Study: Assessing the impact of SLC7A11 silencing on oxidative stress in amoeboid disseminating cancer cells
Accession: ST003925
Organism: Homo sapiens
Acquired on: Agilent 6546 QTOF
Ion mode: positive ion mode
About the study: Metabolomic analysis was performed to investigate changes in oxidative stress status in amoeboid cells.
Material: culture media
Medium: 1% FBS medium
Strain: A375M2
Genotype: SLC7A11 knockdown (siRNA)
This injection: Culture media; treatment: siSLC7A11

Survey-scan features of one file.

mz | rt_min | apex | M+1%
250.101 | 7.02 | 7.3e3 | -
807.124 | 7.02 | 7.1e3 | -
896.260 | 7.02 | 7.0e3 | -
705.957 | 7.02 | 6.6e3 | -
220.067 | 7.04 | 1.5e4 | -
468.128 | 7.04 | 1.0e4 | -
276.142 | 7.06 | 4.3e4 | 16
229.153 | 7.06 | 2.2e4 | 16
554.172 | 7.06 | 1.9e4 | -
412.085 | 7.06 | 1.2e4 | -
576.154 | 7.06 | 9.7e3 | -
510.147 | 7.06 | 8.0e3 | -
477.106 | 7.06 | 8.0e3 | -
346.024 | 7.06 | 7.3e3 | -
560.185 | 7.06 | 6.8e3 | -
313.148 | 7.07 | 1.1e4 | -
599.106 | 7.07 | 9.3e3 | -
775.068 | 7.07 | 8.1e3 | -
158.080 | 7.07 | 7.3e3 | -
237.131 | 7.09 | 4.1e4 | -
239.101 | 7.09 | 3.7e4 | 19
164.080 | 7.09 | 2.9e4 | -
136.086 | 7.09 | 2.7e4 | -
108.055 | 7.09 | 2.0e4 | -
139.049 | 7.09 | 1.5e4 | -
325.085 | 7.09 | 1.3e4 | -
263.112 | 7.09 | 1.1e4 | -
549.144 | 7.09 | 1.1e4 | -
156.084 | 7.09 | 1.1e4 | -
207.123 | 7.09 | 9.7e3 | -
138.101 | 7.09 | 8.5e3 | -
593.090 | 7.09 | 8.2e3 | -
769.054 | 7.09 | 7.0e3 | -
229.117 | 7.09 | 6.4e3 | -
401.164 | 7.11 | 4.8e4 | 21
423.145 | 7.11 | 3.5e4 | 20
193.106 | 7.11 | 1.1e4 | -
285.103 | 7.11 | 1.1e4 | -
495.031 | 7.11 | 9.8e3 | -
316.133 | 7.11 | 7.2e3 | -
158.959 | 7.12 | 1.6e4 | -
168.062 | 7.12 | 1.6e4 | -
146.059 | 7.12 | 8.3e3 | -
434.067 | 7.12 | 7.9e3 | -
476.131 | 7.14 | 3.9e4 | 20
601.152 | 7.14 | 3.0e4 | 22
323.130 | 7.14 | 2.8e4 | 16
238.117 | 7.14 | 1.5e4 | -
623.133 | 7.14 | 1.3e4 | 22
284.123 | 7.14 | 1.2e4 | -
427.179 | 7.14 | 1.2e4 | -
328.098 | 7.14 | 1.2e4 | -
449.161 | 7.14 | 1.1e4 | -
367.992 | 7.14 | 9.5e3 | -
325.108 | 7.14 | 9.3e3 | -
502.984 | 7.14 | 6.5e3 | -
109.075 | 7.16 | 5.0e4 | -
170.091 | 7.16 | 3.4e4 | -
355.142 | 7.16 | 2.1e4 | 25
481.002 | 7.16 | 1.8e4 | 30
125.070 | 7.16 | 1.7e4 | -
412.861 | 7.16 | 1.4e4 | -
176.081 | 7.16 | 1.3e4 | -
216.053 | 7.16 | 1.3e4 | -
311.152 | 7.16 | 1.3e4 | 24
472.109 | 7.16 | 8.9e3 | -
178.096 | 7.16 | 8.4e3 | -
242.915 | 7.16 | 7.7e3 | -
200.075 | 7.16 | 7.3e3 | -
370.126 | 7.17 | 3.3e4 | 20
251.147 | 7.17 | 2.9e4 | -
403.227 | 7.17 | 2.0e4 | -
465.965 | 7.17 | 1.5e4 | -
396.896 | 7.17 | 1.4e4 | -
354.148 | 7.17 | 1.3e4 | -
109.004 | 7.17 | 1.0e4 | -
133.104 | 7.17 | 1.0e4 | -
294.151 | 7.17 | 7.9e3 | -
545.246 | 7.17 | 7.0e3 | -
440.859 | 7.17 | 6.4e3 | -
220.933 | 7.19 | 3.7e4 | -
165.030 | 7.19 | 2.6e4 | -
149.047 | 7.19 | 1.7e4 | -
296.019 | 7.19 | 1.3e4 | -
471.981 | 7.19 | 1.3e4 | -
490.081 | 7.19 | 1.3e4 | -
493.963 | 7.19 | 1.2e4 | -
518.134 | 7.19 | 1.2e4 | -
421.096 | 7.19 | 1.2e4 | -
132.108 | 7.19 | 1.0e4 | -
374.912 | 7.19 | 1.0e4 | -
525.085 | 7.19 | 9.9e3 | -
418.878 | 7.19 | 9.9e3 | -
202.923 | 7.19 | 9.4e3 | -
465.033 | 7.19 | 9.3e3 | -
556.088 | 7.19 | 8.7e3 | -
540.117 | 7.19 | 7.5e3 | -
562.105 | 7.19 | 7.4e3 | -
487.946 | 7.19 | 7.3e3 | -
118.016 | 7.21 | 5.0e4 | -
256.164 | 7.21 | 4.0e4 | 16
534.106 | 7.21 | 2.8e4 | 21
304.148 | 7.21 | 1.8e4 | -
527.162 | 7.21 | 1.8e4 | 26
778.211 | 7.21 | 1.7e4 | 37
201.111 | 7.21 | 1.6e4 | -
483.135 | 7.21 | 1.4e4 | -
710.069 | 7.21 | 1.3e4 | 30
732.050 | 7.21 | 1.3e4 | -
147.014 | 7.21 | 1.2e4 | -
269.109 | 7.21 | 1.0e4 | -
205.047 | 7.21 | 1.0e4 | -
159.042 | 7.21 | 1.0e4 | -
433.166 | 7.21 | 9.9e3 | -
182.043 | 7.21 | 9.6e3 | -
511.186 | 7.21 | 7.9e3 | 49
785.156 | 7.21 | 7.9e3 | -
656.964 | 7.21 | 7.6e3 | -
800.191 | 7.21 | 7.4e3 | -
175.106 | 7.21 | 7.1e3 | -
439.110 | 7.22 | 3.3e4 | 21
144.101 | 7.22 | 3.0e4 | -
227.111 | 7.22 | 2.2e4 | -
771.267 | 7.22 | 1.7e4 | 23
128.015 | 7.22 | 1.1e4 | -
725.104 | 7.22 | 9.6e3 | -
153.039 | 7.22 | 7.8e3 | -
352.145 | 7.22 | 6.8e3 | -
157.075 | 7.24 | 1.6e4 | -
130.064 | 7.26 | 3.3e4 | -
132.043 | 7.26 | 2.4e4 | -
529.124 | 7.26 | 2.3e4 | 37
203.079 | 7.26 | 2.0e4 | -
175.085 | 7.26 | 1.9e4 | -
158.127 | 7.26 | 1.5e4 | -
485.098 | 7.26 | 1.5e4 | -
221.090 | 7.26 | 1.4e4 | -
258.143 | 7.26 | 1.2e4 | -
705.086 | 7.26 | 1.0e4 | 31
773.228 | 7.26 | 1.0e4 | 44
309.154 | 7.26 | 9.4e3 | -
513.147 | 7.26 | 6.9e3 | -
130.085 | 7.26 | 6.6e3 | -
297.155 | 7.26 | 6.6e3 | -
197.126 | 7.27 | 4.4e4 | 13
273.106 | 7.27 | 4.1e4 | 21
317.120 | 7.27 | 4.1e4 | -
637.149 | 7.27 | 4.0e4 | 25
487.015 | 7.27 | 2.0e4 | -
401.164 | 7.27 | 1.8e4 | -
653.114 | 7.27 | 1.3e4 | -
493.138 | 7.27 | 1.3e4 | -
557.120 | 7.27 | 1.2e4 | -
144.064 | 7.27 | 1.1e4 | -
250.073 | 7.27 | 6.6e3 | -
213.122 | 7.29 | 4.4e4 | 15
277.137 | 7.29 | 3.9e4 | 14
142.085 | 7.29 | 3.7e4 | 15
158.034 | 7.29 | 3.6e4 | -
210.094 | 7.29 | 3.0e4 | -
231.132 | 7.29 | 2.9e4 | -
169.132 | 7.29 | 2.8e4 | -
168.063 | 7.29 | 1.9e4 | -
190.069 | 7.29 | 1.3e4 | -
525.128 | 7.29 | 1.1e4 | -
122.059 | 7.29 | 1.0e4 | -
108.043 | 7.29 | 9.6e3 | -
311.053 | 7.29 | 9.3e3 | -
829.075 | 7.29 | 9.3e3 | -
237.119 | 7.29 | 8.6e3 | -
479.141 | 7.29 | 8.2e3 | -
401.069 | 7.29 | 8.2e3 | -
614.165 | 7.29 | 7.9e3 | -
146.059 | 7.29 | 6.9e3 | -
583.151 | 7.29 | 6.5e3 | -
436.139 | 7.31 | 2.3e4 | 23
253.578 | 7.31 | 1.0e4 | -
124.075 | 7.31 | 8.3e3 | -
333.131 | 7.31 | 7.2e3 | -
262.163 | 7.32 | 2.0e4 | -
716.207 | 7.32 | 1.7e4 | 42
440.138 | 7.32 | 1.5e4 | -
186.074 | 7.32 | 1.3e4 | -
693.226 | 7.32 | 1.1e4 | -
732.173 | 7.32 | 1.0e4 | -
908.136 | 7.32 | 9.8e3 | -
273.142 | 7.32 | 9.3e3 | -
182.108 | 7.32 | 8.1e3 | -
292.124 | 7.32 | 7.4e3 | -
297.099 | 7.32 | 6.8e3 | -
358.195 | 7.32 | 6.8e3 | -
153.064 | 7.34 | 1.6e4 | -
443.043 | 7.34 | 1.4e4 | 30
185.091 | 7.34 | 1.0e4 | -
285.036 | 7.34 | 8.7e3 | -
741.070 | 7.34 | 7.3e3 | -
157.096 | 7.36 | 5.1e4 | -
155.080 | 7.36 | 4.2e4 | -
239.032 | 7.36 | 2.9e4 | -
139.085 | 7.36 | 2.8e4 | -
